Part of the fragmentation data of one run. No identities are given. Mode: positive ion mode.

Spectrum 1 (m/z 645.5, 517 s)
BEGIN PEAKS
110.1 | 18
163.1 | 21
181.7 | 23
207.1 | 18
208.6 | 17
217.1 | 20
227.0 | 19
228.0 | 22
262.9 | 17
263.9 | 19
331.2 | 22
371.2 | 57
431.4 | 18
438.2 | 17
499.3 | 26
532.4 | 17
557.6 | 19
585.4 | 22
587.5 | 18
625.4 | 18
641.9 | 20
642.4 | 26
642.6 | 17
642.8 | 18
642.9 | 25
643.5 | 30
645.5 | 100
645.9 | 19
END PEAKS

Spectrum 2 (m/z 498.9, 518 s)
BEGIN PEAKS
63.6 | 22
91.0 | 44
135.1 | 18
159.0 | 100
160.1 | 18
160.9 | 16
161.0 | 26
184.9 | 22
211.0 | 20
227.0 | 61
239.1 | 19
295.9 | 28
310.9 | 16
326.9 | 15
331.2 | 17
366.9 | 17
400.9 | 17
418.3 | 25
429.3 | 16
433.4 | 21
439.3 | 15
439.4 | 17
441.3 | 16
483.3 | 14
495.8 | 20
496.4 | 17
496.8 | 18
497.4 | 14
END PEAKS

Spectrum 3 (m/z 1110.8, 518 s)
BEGIN PEAKS
60.5 | 31
64.1 | 34
151.1 | 32
162.7 | 31
170.3 | 27
193.1 | 25
227.0 | 100
227.1 | 24
294.9 | 26
304.8 | 24
331.2 | 29
351.3 | 30
361.2 | 28
362.9 | 75
363.0 | 24
369.2 | 26
430.9 | 29
474.9 | 24
498.9 | 32
499.4 | 26
566.9 | 36
570.9 | 25
588.5 | 25
677.1 | 26
702.9 | 26
759.7 | 25
812.0 | 27
975.2 | 30
END PEAKS

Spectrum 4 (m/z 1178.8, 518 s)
BEGIN PEAKS
111.2 | 28
143.3 | 28
159.0 | 27
226.9 | 92
231.0 | 33
242.9 | 27
271.0 | 28
305.3 | 28
351.2 | 29
352.9 | 34
362.9 | 100
389.2 | 35
430.9 | 42
512.2 | 45
533.2 | 27
566.8 | 28
566.9 | 35
567.3 | 28
567.9 | 30
634.9 | 48
675.6 | 27
678.3 | 27
706.4 | 29
769.5 | 45
776.7 | 34
786.7 | 30
817.7 | 28
894.7 | 32
END PEAKS

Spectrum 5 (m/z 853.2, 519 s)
BEGIN PEAKS
83.9 | 21
108.0 | 18
159.0 | 100
184.0 | 25
226.9 | 44
243.9 | 18
243.9 | 19
293.2 | 29
311.9 | 18
363.0 | 21
363.9 | 20
371.2 | 18
381.7 | 17
404.8 | 21
420.9 | 27
437.2 | 17
448.9 | 17
517.4 | 17
592.8 | 19
608.3 | 19
615.3 | 23
643.6 | 18
660.5 | 21
666.7 | 19
757.6 | 21
853.2 | 21
853.2 | 23
853.6 | 39
END PEAKS

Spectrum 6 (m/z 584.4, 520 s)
BEGIN PEAKS
85.0 | 37
107.0 | 64
108.0 | 34
129.0 | 32
139.1 | 40
159.0 | 34
184.9 | 37
201.0 | 32
235.1 | 32
237.0 | 41
247.9 | 32
263.1 | 32
286.9 | 34
289.2 | 38
312.1 | 47
313.9 | 38
375.3 | 32
392.9 | 36
447.3 | 38
499.4 | 41
499.5 | 42
540.4 | 34
555.8 | 43
567.6 | 34
581.3 | 50
582.9 | 40
584.4 | 100
584.5 | 34
END PEAKS

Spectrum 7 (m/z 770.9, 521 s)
BEGIN PEAKS
68.4 | 14
75.3 | 15
114.0 | 16
114.4 | 13
135.0 | 13
159.0 | 72
186.0 | 17
208.4 | 13
225.0 | 14
226.9 | 13
227.0 | 100
227.9 | 15
243.0 | 18
244.1 | 13
277.2 | 13
306.7 | 20
362.9 | 29
363.0 | 16
363.9 | 16
430.9 | 15
498.9 | 13
500.2 | 13
564.4 | 15
567.5 | 13
704.5 | 13
705.5 | 16
746.5 | 13
756.1 | 18
END PEAKS

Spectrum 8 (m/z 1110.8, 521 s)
BEGIN PEAKS
105.8 | 18
135.0 | 22
158.8 | 21
169.2 | 24
186.9 | 22
227.0 | 100
227.0 | 16
231.1 | 18
323.2 | 16
362.9 | 53
364.0 | 26
383.1 | 17
388.9 | 16
430.9 | 28
431.0 | 20
434.9 | 16
498.9 | 50
535.0 | 19
546.8 | 22
563.5 | 18
606.1 | 17
634.9 | 18
635.9 | 20
694.8 | 18
801.9 | 16
833.8 | 20
948.8 | 19
1015.2 | 20
END PEAKS

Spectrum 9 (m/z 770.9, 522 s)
BEGIN PEAKS
156.6 | 8
159.0 | 51
163.0 | 8
172.8 | 8
173.4 | 8
177.1 | 9
189.1 | 7
199.9 | 7
227.0 | 100
234.0 | 8
238.1 | 8
297.0 | 8
362.9 | 25
379.3 | 8
381.3 | 8
382.9 | 9
404.0 | 8
413.2 | 8
417.3 | 9
556.8 | 9
589.7 | 10
592.3 | 8
630.4 | 8
709.7 | 8
719.5 | 8
735.5 | 8
747.5 | 9
767.7 | 10
END PEAKS

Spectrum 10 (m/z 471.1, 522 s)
BEGIN PEAKS
56.0 | 15
72.7 | 14
115.7 | 22
116.1 | 21
123.1 | 20
133.0 | 18
135.0 | 20
172.1 | 100
172.1 | 19
174.1 | 18
190.1 | 16
218.1 | 12
251.1 | 14
262.9 | 12
277.2 | 12
282.3 | 13
288.0 | 23
330.9 | 16
333.2 | 20
383.1 | 13
395.2 | 14
415.4 | 12
457.4 | 22
469.3 | 15
469.4 | 25
471.1 | 11
471.2 | 20
471.3 | 18
END PEAKS

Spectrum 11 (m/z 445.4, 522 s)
BEGIN PEAKS
116.5 | 23
142.9 | 33
144.0 | 29
161.1 | 10
179.0 | 25
196.5 | 42
249.2 | 25
289.2 | 37
328.7 | 27
340.2 | 6
347.7 | 9
348.4 | 14
355.0 | 18
355.9 | 17
389.3 | 35
392.8 | 16
399.2 | 25
400.2 | 23
403.2 | 30
413.8 | 25
418.3 | 7
443.2 | 28
443.3 | 31
443.3 | 24
445.3 | 28
445.3 | 29
445.4 | 100
END PEAKS

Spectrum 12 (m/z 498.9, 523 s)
BEGIN PEAKS
71.8 | 25
84.4 | 21
144.9 | 19
147.0 | 17
159.0 | 100
159.4 | 9
160.0 | 12
163.1 | 19
173.1 | 15
178.5 | 14
199.0 | 11
226.6 | 12
227.0 | 10
227.0 | 14
227.0 | 14
298.9 | 14
303.1 | 14
303.9 | 12
307.0 | 14
322.9 | 23
359.3 | 11
389.3 | 25
407.2 | 10
409.6 | 15
496.8 | 19
497.4 | 11
499.2 | 13
499.3 | 12
END PEAKS

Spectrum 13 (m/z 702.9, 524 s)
BEGIN PEAKS
83.1 | 9
84.6 | 9
91.0 | 12
139.0 | 9
151.3 | 8
153.0 | 10
155.1 | 9
159.0 | 39
165.1 | 10
188.4 | 9
227.0 | 100
228.0 | 8
255.1 | 8
291.1 | 8
293.0 | 8
294.9 | 10
302.9 | 8
362.9 | 18
367.2 | 8
434.4 | 8
569.7 | 9
612.5 | 8
675.7 | 8
700.0 | 11
700.4 | 12
700.5 | 8
700.6 | 12
702.8 | 8
END PEAKS

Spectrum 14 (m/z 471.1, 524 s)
BEGIN PEAKS
53.2 | 15
116.1 | 27
131.7 | 18
133.0 | 22
135.0 | 17
146.1 | 12
151.0 | 15
159.0 | 11
172.1 | 100
172.1 | 19
173.1 | 22
189.0 | 5
205.1 | 8
217.1 | 19
221.8 | 10
267.0 | 10
268.0 | 12
305.2 | 11
337.2 | 11
353.1 | 13
431.7 | 6
434.9 | 13
435.6 | 9
439.4 | 15
461.0 | 7
469.4 | 10
471.1 | 25
471.4 | 14
END PEAKS

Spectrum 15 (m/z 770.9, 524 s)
BEGIN PEAKS
52.0 | 8
64.2 | 8
64.5 | 9
100.6 | 10
122.1 | 9
159.0 | 24
184.9 | 8
201.1 | 8
227.0 | 100
228.0 | 9
229.0 | 9
230.9 | 8
231.1 | 9
269.0 | 9
297.0 | 8
303.2 | 8
305.1 | 8
362.9 | 11
362.9 | 11
363.1 | 8
395.2 | 11
430.9 | 10
533.9 | 9
684.4 | 8
707.6 | 11
745.5 | 9
767.5 | 8
768.5 | 9
END PEAKS

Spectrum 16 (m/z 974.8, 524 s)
BEGIN PEAKS
95.5 | 11
173.9 | 10
218.4 | 11
227.0 | 100
227.0 | 13
229.7 | 10
255.1 | 12
294.9 | 10
338.0 | 12
359.2 | 13
362.9 | 21
363.9 | 12
385.3 | 10
430.9 | 31
457.7 | 9
496.2 | 11
498.8 | 10
498.9 | 14
549.3 | 11
566.9 | 14
686.4 | 10
770.9 | 10
795.5 | 9
797.7 | 10
810.0 | 10
849.7 | 9
945.0 | 10
974.7 | 11
END PEAKS

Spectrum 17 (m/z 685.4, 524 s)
BEGIN PEAKS
104.5 | 36
164.1 | 33
227.0 | 35
245.1 | 30
251.1 | 46
263.2 | 32
277.2 | 30
281.0 | 28
303.2 | 28
371.2 | 33
390.3 | 33
403.3 | 30
405.2 | 30
446.8 | 30
497.3 | 32
509.4 | 32
588.3 | 29
611.5 | 30
617.5 | 30
627.5 | 53
639.6 | 31
649.9 | 34
667.5 | 30
670.9 | 32
683.5 | 64
683.6 | 45
685.4 | 100
685.6 | 33
END PEAKS

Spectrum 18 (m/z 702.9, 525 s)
BEGIN PEAKS
124.1 | 7
158.8 | 8
159.0 | 63
159.8 | 7
202.4 | 7
205.1 | 7
211.1 | 8
227.0 | 100
228.0 | 7
304.2 | 7
313.1 | 9
353.4 | 8
362.9 | 7
369.2 | 8
391.2 | 8
408.3 | 7
457.3 | 8
591.4 | 9
637.9 | 7
681.9 | 7
682.5 | 7
682.8 | 8
683.6 | 8
684.6 | 7
686.6 | 7
699.7 | 9
699.9 | 7
700.5 | 7
END PEAKS

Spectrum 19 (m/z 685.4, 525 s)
BEGIN PEAKS
95.6 | 16
126.0 | 18
146.1 | 17
149.1 | 18
209.1 | 15
226.9 | 31
229.0 | 16
230.9 | 17
247.2 | 16
260.1 | 17
261.3 | 18
359.0 | 17
390.2 | 17
422.9 | 21
428.3 | 16
430.9 | 17
544.4 | 16
618.9 | 23
624.2 | 18
637.2 | 16
643.8 | 18
663.8 | 19
664.1 | 17
682.1 | 19
683.5 | 28
683.6 | 24
685.4 | 100
685.7 | 24
END PEAKS

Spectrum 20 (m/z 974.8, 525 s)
BEGIN PEAKS
53.0 | 16
118.5 | 15
134.4 | 16
147.6 | 13
159.0 | 43
169.2 | 14
227.0 | 100
227.9 | 20
228.0 | 16
271.0 | 13
294.9 | 17
301.2 | 15
303.3 | 14
316.2 | 16
320.9 | 14
361.0 | 15
362.9 | 68
363.0 | 13
430.9 | 25
459.3 | 15
464.9 | 15
465.2 | 16
566.9 | 14
615.8 | 14
671.8 | 14
678.8 | 14
706.9 | 14
971.1 | 13
END PEAKS

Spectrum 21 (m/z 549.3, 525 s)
BEGIN PEAKS
80.0 | 61
91.1 | 47
110.6 | 77
129.0 | 53
153.1 | 53
156.0 | 60
182.1 | 49
185.1 | 55
199.1 | 58
207.1 | 67
207.1 | 52
217.1 | 60
219.1 | 52
230.9 | 69
239.0 | 47
263.2 | 55
298.3 | 49
298.4 | 59
299.4 | 81
379.2 | 100
429.3 | 48
437.2 | 64
483.2 | 57
495.3 | 55
499.4 | 57
546.4 | 55
547.4 | 60
549.3 | 48
END PEAKS

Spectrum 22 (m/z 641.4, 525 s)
BEGIN PEAKS
69.1 | 21
122.2 | 17
135.0 | 16
159.0 | 43
168.1 | 20
172.1 | 18
179.0 | 21
303.1 | 17
331.2 | 20
370.9 | 17
371.2 | 24
413.3 | 18
429.4 | 17
437.2 | 17
474.4 | 17
490.8 | 17
503.4 | 18
506.9 | 20
516.4 | 21
518.5 | 17
584.4 | 17
609.9 | 17
619.7 | 20
621.1 | 17
633.1 | 17
639.1 | 18
641.4 | 100
641.6 | 25
END PEAKS

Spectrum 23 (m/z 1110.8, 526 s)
BEGIN PEAKS
57.4 | 21
158.6 | 24
159.0 | 26
227.0 | 100
228.8 | 23
229.0 | 21
285.1 | 24
287.4 | 23
294.9 | 24
298.9 | 23
304.5 | 21
305.2 | 23
344.3 | 23
362.9 | 30
363.0 | 21
430.9 | 52
437.2 | 21
443.2 | 21
451.2 | 27
499.0 | 24
565.2 | 25
566.9 | 55
567.9 | 21
634.9 | 33
637.8 | 26
674.8 | 28
745.7 | 27
1044.8 | 22
END PEAKS

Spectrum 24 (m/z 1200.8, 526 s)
BEGIN PEAKS
66.3 | 24
79.9 | 24
144.0 | 31
159.0 | 31
165.2 | 37
167.7 | 27
202.7 | 24
226.9 | 75
227.0 | 81
341.1 | 25
344.2 | 24
379.9 | 24
385.3 | 24
416.4 | 37
588.2 | 25
617.3 | 28
693.8 | 32
704.5 | 28
789.6 | 24
806.7 | 23
844.3 | 26
869.9 | 23
907.3 | 25
923.6 | 27
1039.9 | 23
1108.0 | 28
1200.8 | 100
1201.1 | 24
END PEAKS

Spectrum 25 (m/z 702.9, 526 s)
BEGIN PEAKS
69.8 | 14
73.9 | 13
91.0 | 19
95.0 | 16
109.1 | 13
146.9 | 13
155.4 | 11
159.0 | 95
162.9 | 11
174.1 | 14
227.0 | 100
228.0 | 13
287.1 | 13
304.2 | 12
333.2 | 11
363.0 | 11
391.3 | 12
447.4 | 12
463.4 | 12
479.2 | 11
526.3 | 11
592.1 | 12
621.9 | 13
654.7 | 11
699.7 | 13
700.5 | 23
700.7 | 14
700.8 | 11
END PEAKS

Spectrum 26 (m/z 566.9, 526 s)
BEGIN PEAKS
45.6 | 21
48.2 | 16
53.0 | 20
57.2 | 18
70.0 | 18
89.0 | 17
89.3 | 18
91.0 | 27
95.1 | 26
120.9 | 22
126.1 | 17
159.0 | 80
160.0 | 23
227.0 | 100
227.9 | 22
229.0 | 18
230.9 | 20
241.2 | 16
313.2 | 16
367.2 | 16
367.2 | 16
388.9 | 17
419.2 | 20
497.3 | 19
527.2 | 18
563.4 | 19
564.4 | 19
565.3 | 21
END PEAKS

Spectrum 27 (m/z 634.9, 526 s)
BEGIN PEAKS
91.0 | 12
107.4 | 12
127.0 | 14
139.2 | 11
159.0 | 17
181.1 | 17
184.1 | 14
193.1 | 18
214.6 | 12
225.6 | 12
227.0 | 100
228.0 | 11
235.1 | 12
277.1 | 11
284.7 | 14
344.8 | 11
350.8 | 15
362.9 | 12
392.2 | 11
413.0 | 13
433.4 | 11
598.7 | 12
610.7 | 17
614.4 | 17
615.3 | 11
631.5 | 12
632.6 | 12
635.1 | 17
END PEAKS

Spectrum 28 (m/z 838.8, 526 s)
BEGIN PEAKS
131.3 | 8
159.0 | 24
173.1 | 7
180.6 | 8
204.2 | 9
216.9 | 7
226.6 | 9
227.0 | 100
229.0 | 8
269.0 | 8
275.4 | 8
294.9 | 15
295.0 | 9
362.9 | 30
363.9 | 7
371.2 | 9
375.0 | 7
377.2 | 7
430.9 | 23
433.1 | 8
470.9 | 8
566.9 | 11
647.4 | 9
714.5 | 8
771.5 | 9
837.2 | 10
838.6 | 12
839.2 | 9
END PEAKS

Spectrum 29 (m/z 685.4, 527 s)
BEGIN PEAKS
64.0 | 17
128.1 | 15
150.1 | 15
159.0 | 15
193.1 | 13
227.0 | 22
241.9 | 12
275.1 | 15
287.0 | 12
357.2 | 13
359.0 | 16
400.4 | 15
413.2 | 15
446.4 | 18
485.2 | 12
543.5 | 14
572.5 | 14
574.5 | 12
576.4 | 14
654.5 | 14
665.4 | 17
682.1 | 14
683.4 | 13
683.6 | 23
683.8 | 16
685.2 | 15
685.4 | 100
685.6 | 14
END PEAKS

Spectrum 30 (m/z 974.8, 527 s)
BEGIN PEAKS
49.1 | 16
81.5 | 15
121.0 | 21
148.7 | 15
216.9 | 17
227.0 | 100
228.0 | 21
243.9 | 15
269.1 | 19
271.0 | 16
284.9 | 16
294.9 | 24
296.0 | 23
298.2 | 18
347.4 | 17
362.9 | 46
397.2 | 16
430.9 | 26
431.0 | 28
446.9 | 19
504.3 | 16
627.3 | 18
637.5 | 16
638.9 | 16
702.9 | 17
748.8 | 17
796.2 | 15
971.7 | 18
END PEAKS

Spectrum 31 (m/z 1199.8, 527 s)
BEGIN PEAKS
56.9 | 28
110.8 | 32
147.8 | 25
159.0 | 28
159.0 | 25
204.1 | 33
227.0 | 100
243.9 | 28
260.6 | 25
264.1 | 44
362.9 | 61
379.9 | 26
423.3 | 26
447.9 | 26
583.9 | 42
625.9 | 32
705.5 | 32
719.8 | 28
721.5 | 26
758.7 | 28
788.5 | 28
790.8 | 32
827.1 | 31
850.6 | 27
914.9 | 30
1077.0 | 26
1130.7 | 30
1199.8 | 97
END PEAKS

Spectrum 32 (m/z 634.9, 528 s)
BEGIN PEAKS
49.7 | 8
66.3 | 11
69.0 | 12
98.1 | 9
99.9 | 8
107.4 | 8
138.8 | 11
159.0 | 100
162.9 | 8
187.8 | 9
196.2 | 8
215.1 | 10
226.9 | 8
227.0 | 90
230.9 | 9
233.1 | 8
252.1 | 9
277.1 | 10
313.9 | 8
331.2 | 10
371.2 | 8
439.2 | 9
495.7 | 8
569.3 | 10
590.7 | 8
631.7 | 8
634.7 | 8
634.9 | 10
END PEAKS

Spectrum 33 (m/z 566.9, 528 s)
BEGIN PEAKS
56.7 | 18
77.8 | 17
105.1 | 15
123.9 | 17
140.4 | 17
150.1 | 18
158.8 | 15
159.0 | 56
161.1 | 14
179.2 | 15
213.1 | 20
216.1 | 20
226.9 | 14
227.0 | 100
239.2 | 19
259.0 | 14
296.4 | 13
299.2 | 15
341.2 | 18
363.3 | 15
366.9 | 15
385.3 | 13
476.3 | 15
484.4 | 17
488.2 | 18
524.3 | 16
532.3 | 15
535.3 | 17
END PEAKS

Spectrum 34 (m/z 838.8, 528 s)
BEGIN PEAKS
91.0 | 7
137.1 | 7
151.0 | 8
159.0 | 53
160.0 | 7
174.9 | 7
227.0 | 100
342.3 | 7
346.7 | 9
352.8 | 8
362.9 | 40
407.2 | 7
415.4 | 8
420.8 | 7
430.9 | 14
432.9 | 7
449.3 | 7
465.2 | 7
488.9 | 7
627.6 | 8
630.4 | 8
658.4 | 8
725.8 | 8
802.5 | 9
836.2 | 8
838.6 | 7
838.7 | 7
839.2 | 11
END PEAKS

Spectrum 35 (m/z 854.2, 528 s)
BEGIN PEAKS
127.9 | 46
159.0 | 48
173.0 | 30
227.0 | 100
243.9 | 31
273.2 | 40
280.1 | 31
304.2 | 34
323.2 | 34
330.9 | 41
362.9 | 37
379.0 | 30
407.1 | 29
430.9 | 52
447.9 | 30
518.8 | 32
556.9 | 43
583.5 | 30
604.8 | 37
611.5 | 32
652.1 | 29
675.4 | 28
702.8 | 30
711.0 | 31
746.4 | 33
817.0 | 39
854.2 | 32
854.6 | 43
END PEAKS

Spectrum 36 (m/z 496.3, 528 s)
BEGIN PEAKS
49.1 | 17
49.7 | 20
61.9 | 16
91.0 | 21
100.8 | 23
145.9 | 12
146.0 | 14
147.8 | 25
159.0 | 100
160.0 | 26
160.0 | 7
222.1 | 14
226.9 | 14
227.0 | 33
230.9 | 16
237.1 | 18
263.2 | 12
278.1 | 11
290.1 | 20
357.1 | 21
367.2 | 25
427.3 | 15
446.3 | 10
446.3 | 9
463.3 | 17
493.0 | 14
494.6 | 17
496.3 | 51
END PEAKS

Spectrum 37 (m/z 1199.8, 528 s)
BEGIN PEAKS
105.0 | 20
113.2 | 19
159.0 | 34
162.3 | 19
171.3 | 20
178.0 | 20
208.9 | 21
219.2 | 35
227.0 | 35
320.9 | 18
430.9 | 19
463.4 | 25
500.8 | 20
506.9 | 22
519.9 | 19
519.9 | 24
534.5 | 21
590.4 | 18
594.8 | 19
688.5 | 20
717.5 | 19
723.2 | 18
732.9 | 17
774.9 | 17
790.8 | 21
856.0 | 19
1077.0 | 19
1199.8 | 100
END PEAKS

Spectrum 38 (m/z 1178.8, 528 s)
BEGIN PEAKS
71.4 | 22
135.0 | 35
159.0 | 20
175.0 | 21
181.6 | 26
202.0 | 19
216.3 | 24
227.0 | 100
227.0 | 19
242.9 | 22
252.1 | 21
301.2 | 22
357.1 | 20
362.9 | 55
430.9 | 22
439.2 | 28
498.9 | 38
520.2 | 21
566.9 | 61
567.9 | 21
568.2 | 21
634.9 | 28
684.6 | 24
696.7 | 21
742.8 | 22
772.9 | 33
776.4 | 20
922.8 | 26
END PEAKS

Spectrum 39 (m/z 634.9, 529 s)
BEGIN PEAKS
52.3 | 14
91.0 | 19
105.6 | 13
139.1 | 16
157.1 | 20
159.0 | 100
160.0 | 13
161.0 | 16
184.9 | 14
226.8 | 15
226.9 | 94
230.9 | 24
231.9 | 14
284.3 | 14
297.9 | 14
355.2 | 21
360.9 | 15
362.9 | 15
391.3 | 14
394.2 | 17
453.3 | 13
498.3 | 16
556.4 | 13
619.4 | 20
632.5 | 16
633.1 | 40
635.0 | 15
635.2 | 14
END PEAKS

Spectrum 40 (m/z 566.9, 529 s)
BEGIN PEAKS
52.0 | 19
54.8 | 16
90.7 | 17
91.0 | 20
111.1 | 18
129.1 | 16
159.0 | 78
176.0 | 14
203.9 | 15
227.0 | 100
227.9 | 19
230.9 | 17
231.1 | 14
238.1 | 19
252.9 | 17
259.1 | 21
291.1 | 16
299.7 | 15
322.2 | 20
331.2 | 14
332.1 | 15
366.9 | 15
371.7 | 15
467.3 | 16
564.4 | 18
564.5 | 15
565.2 | 14
565.4 | 28
END PEAKS

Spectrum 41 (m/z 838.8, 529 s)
BEGIN PEAKS
65.8 | 9
159.0 | 38
219.2 | 8
220.0 | 12
227.0 | 100
228.1 | 9
250.3 | 10
277.1 | 10
294.9 | 25
362.9 | 22
407.2 | 10
430.8 | 9
430.9 | 20
431.9 | 10
462.8 | 9
498.9 | 17
545.3 | 8
554.4 | 9
583.4 | 8
640.9 | 10
696.5 | 8
706.5 | 8
743.4 | 9
782.7 | 9
802.1 | 10
836.9 | 9
838.6 | 9
839.2 | 9
END PEAKS

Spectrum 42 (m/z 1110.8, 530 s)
BEGIN PEAKS
63.1 | 17
130.4 | 23
147.6 | 20
226.9 | 73
227.0 | 24
261.7 | 21
285.4 | 23
294.9 | 31
362.2 | 20
362.9 | 100
403.1 | 20
430.9 | 49
445.3 | 17
469.3 | 19
484.3 | 20
498.9 | 37
566.9 | 37
567.4 | 18
567.9 | 19
623.6 | 17
694.4 | 17
699.4 | 27
700.0 | 18
714.5 | 17
765.1 | 17
905.9 | 22
994.5 | 22
1049.6 | 20
END PEAKS

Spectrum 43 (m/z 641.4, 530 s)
BEGIN PEAKS
109.1 | 14
124.1 | 15
132.4 | 14
136.7 | 14
159.0 | 16
159.0 | 14
187.0 | 14
203.0 | 14
227.0 | 16
243.9 | 16
279.1 | 14
301.2 | 14
371.2 | 24
387.3 | 14
420.9 | 15
478.8 | 15
583.5 | 14
590.4 | 18
620.4 | 17
621.5 | 14
625.6 | 15
628.4 | 17
629.1 | 14
638.1 | 18
639.4 | 18
639.5 | 23
641.4 | 100
641.6 | 20
END PEAKS

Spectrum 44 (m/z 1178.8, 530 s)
BEGIN PEAKS
45.6 | 21
63.1 | 25
159.0 | 48
226.9 | 100
230.4 | 25
242.9 | 22
294.9 | 20
362.9 | 36
363.0 | 23
363.9 | 21
364.0 | 30
430.9 | 82
441.3 | 21
485.4 | 22
498.9 | 33
499.9 | 22
542.8 | 23
566.9 | 29
566.9 | 29
575.1 | 21
592.7 | 22
634.9 | 39
660.8 | 22
722.3 | 21
735.1 | 22
753.6 | 22
815.7 | 21
879.8 | 30
END PEAKS

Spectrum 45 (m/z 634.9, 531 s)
BEGIN PEAKS
70.4 | 10
71.2 | 14
137.6 | 11
141.0 | 10
159.0 | 54
165.3 | 11
177.0 | 14
223.1 | 10
227.0 | 100
255.4 | 12
293.2 | 10
299.0 | 10
319.2 | 10
320.9 | 12
329.2 | 11
478.4 | 10
504.5 | 11
515.0 | 10
584.7 | 12
592.7 | 11
610.0 | 14
610.4 | 10
612.7 | 10
616.1 | 11
621.7 | 10
633.1 | 44
635.1 | 11
635.2 | 25
END PEAKS

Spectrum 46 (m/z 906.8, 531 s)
BEGIN PEAKS
47.9 | 25
91.7 | 19
127.7 | 16
133.9 | 21
157.0 | 18
159.0 | 19
168.3 | 17
177.1 | 22
205.1 | 17
226.9 | 100
228.0 | 43
228.9 | 26
239.4 | 26
267.2 | 23
294.9 | 22
301.2 | 18
362.6 | 25
362.9 | 46
363.0 | 17
363.9 | 17
371.2 | 27
393.3 | 16
395.1 | 19
411.9 | 16
430.9 | 73
431.0 | 17
620.4 | 18
880.6 | 19
END PEAKS

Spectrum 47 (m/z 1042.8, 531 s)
BEGIN PEAKS
66.2 | 12
155.2 | 14
159.0 | 11
216.9 | 12
227.0 | 100
227.0 | 13
229.0 | 11
271.0 | 11
294.9 | 10
296.0 | 10
320.9 | 11
331.2 | 13
362.9 | 42
363.9 | 13
429.0 | 14
430.9 | 35
431.1 | 11
432.9 | 10
447.9 | 11
515.4 | 15
558.8 | 12
573.2 | 11
613.5 | 10
685.5 | 14
702.8 | 11
778.3 | 11
787.6 | 10
967.2 | 10
END PEAKS

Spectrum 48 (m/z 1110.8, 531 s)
BEGIN PEAKS
159.0 | 25
227.0 | 100
227.9 | 20
253.1 | 14
271.0 | 14
272.3 | 13
308.9 | 14
325.2 | 15
358.4 | 18
362.9 | 30
406.9 | 14
430.9 | 39
432.9 | 13
451.7 | 14
495.1 | 13
499.0 | 14
499.9 | 14
508.8 | 13
519.4 | 13
524.9 | 16
566.9 | 51
594.3 | 15
660.8 | 14
701.4 | 13
769.4 | 13
805.9 | 14
826.7 | 17
848.8 | 14
END PEAKS

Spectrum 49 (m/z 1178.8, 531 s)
BEGIN PEAKS
84.2 | 21
86.7 | 21
159.0 | 25
171.0 | 19
189.3 | 19
197.1 | 19
227.0 | 100
279.1 | 20
362.9 | 32
363.9 | 21
430.9 | 77
431.9 | 35
485.4 | 20
488.3 | 24
498.9 | 24
566.9 | 23
596.8 | 21
636.9 | 21
652.4 | 21
746.7 | 24
841.7 | 19
870.8 | 21
874.2 | 19
902.7 | 20
1033.2 | 24
1115.6 | 19
1128.0 | 19
1171.5 | 18
END PEAKS

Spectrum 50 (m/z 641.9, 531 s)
BEGIN PEAKS
58.8 | 37
125.4 | 28
159.0 | 31
209.1 | 37
218.4 | 33
283.3 | 45
284.3 | 37
301.2 | 33
348.9 | 27
371.2 | 79
389.3 | 37
401.3 | 27
418.3 | 33
438.3 | 29
481.6 | 29
498.9 | 27
544.8 | 27
558.3 | 29
583.5 | 53
598.5 | 27
599.5 | 27
604.4 | 29
607.9 | 29
639.1 | 31
640.1 | 31
641.5 | 28
641.6 | 43
641.9 | 100
END PEAKS

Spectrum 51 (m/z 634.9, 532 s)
BEGIN PEAKS
89.7 | 16
137.1 | 13
152.0 | 14
153.1 | 14
158.9 | 13
159.0 | 77
161.0 | 15
213.3 | 23
226.3 | 14
227.0 | 100
232.9 | 14
242.3 | 14
246.1 | 14
263.1 | 15
301.2 | 14
311.3 | 24
316.0 | 14
429.3 | 14
460.2 | 13
475.3 | 15
489.4 | 16
538.8 | 14
569.3 | 14
597.9 | 14
600.4 | 14
632.5 | 17
633.1 | 21
634.8 | 16
END PEAKS

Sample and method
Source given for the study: Actinomyces
Acquired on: maXis
Dataset: ICBG Stuffs Upload
Tags: proteomics
